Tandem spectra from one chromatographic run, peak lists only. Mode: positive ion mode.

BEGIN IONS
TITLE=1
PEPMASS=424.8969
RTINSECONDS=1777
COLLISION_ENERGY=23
354.3543 93
179.0773 97
138.9908 88
109.9609 100
86.0205 89
79.9907 99
END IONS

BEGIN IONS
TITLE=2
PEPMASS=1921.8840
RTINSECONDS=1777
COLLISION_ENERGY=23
1147.5803 100
1031.8505 98
424.0361 84
377.4463 82
195.7386 85
156.5327 85
END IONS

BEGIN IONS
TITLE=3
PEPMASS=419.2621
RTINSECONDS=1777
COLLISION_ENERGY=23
371.2045 76
310.6610 75
297.2324 92
294.3685 100
113.1118 75
77.9199 98
END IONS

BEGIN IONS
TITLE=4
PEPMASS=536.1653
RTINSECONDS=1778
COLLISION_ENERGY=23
503.1070 26
420.1955 24
416.0364 21
415.0383 45
299.0620 100
281.0504 42
230.1521 22
118.9030 22
END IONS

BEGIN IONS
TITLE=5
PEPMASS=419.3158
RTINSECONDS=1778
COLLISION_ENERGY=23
374.6885 85
322.0054 100
218.2654 83
89.9125 97
85.1169 86
64.0051 93
END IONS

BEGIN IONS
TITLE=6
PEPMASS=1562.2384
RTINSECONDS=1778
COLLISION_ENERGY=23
858.1183 84
802.9365 100
347.8281 94
239.5684 78
216.4647 82
208.3141 77
194.3683 73
END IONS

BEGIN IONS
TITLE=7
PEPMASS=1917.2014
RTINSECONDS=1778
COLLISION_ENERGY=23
1129.4907 94
921.7328 100
527.7740 83
331.2195 99
191.0999 88
176.6051 95
156.9378 77
151.5042 89
END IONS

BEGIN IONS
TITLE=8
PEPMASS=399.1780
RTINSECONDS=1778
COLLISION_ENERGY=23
399.1777 100
385.6853 3
382.0275 3
341.7436 3
333.0003 3
322.9368 3
270.2716 3
202.0654 5
185.9806 3
127.1063 3
END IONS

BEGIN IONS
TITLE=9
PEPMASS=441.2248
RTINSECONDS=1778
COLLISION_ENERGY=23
441.2249 100
110.2767 4
106.7088 4
106.6842 5
87.8019 4
79.3097 5
74.3041 5
62.5793 5
57.7235 4
56.6384 4
END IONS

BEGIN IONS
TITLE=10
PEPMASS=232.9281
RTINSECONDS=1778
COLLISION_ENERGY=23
166.0726 92
88.9782 100
63.0073 93
52.9193 82
50.0613 94
END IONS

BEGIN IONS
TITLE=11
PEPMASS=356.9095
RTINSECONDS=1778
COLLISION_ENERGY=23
291.3029 79
287.0062 85
282.0839 76
141.0341 87
119.8670 81
93.0765 84
91.0572 100
73.0661 74
END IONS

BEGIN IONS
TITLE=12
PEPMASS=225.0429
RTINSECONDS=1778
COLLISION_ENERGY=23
225.0438 100
68.9409 21
67.0189 20
END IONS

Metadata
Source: Homo sapiens
Mass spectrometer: Thermo Orbitrap Exploris 240
Study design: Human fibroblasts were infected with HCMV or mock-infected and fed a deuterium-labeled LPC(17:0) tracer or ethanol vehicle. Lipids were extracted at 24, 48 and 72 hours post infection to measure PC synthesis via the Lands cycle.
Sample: treatment: mock infection; strain: HFF-hTERT fibroblasts; material: cultured fibroblast cells; time: 24 hours post infection; infection status: Uninfected
Study: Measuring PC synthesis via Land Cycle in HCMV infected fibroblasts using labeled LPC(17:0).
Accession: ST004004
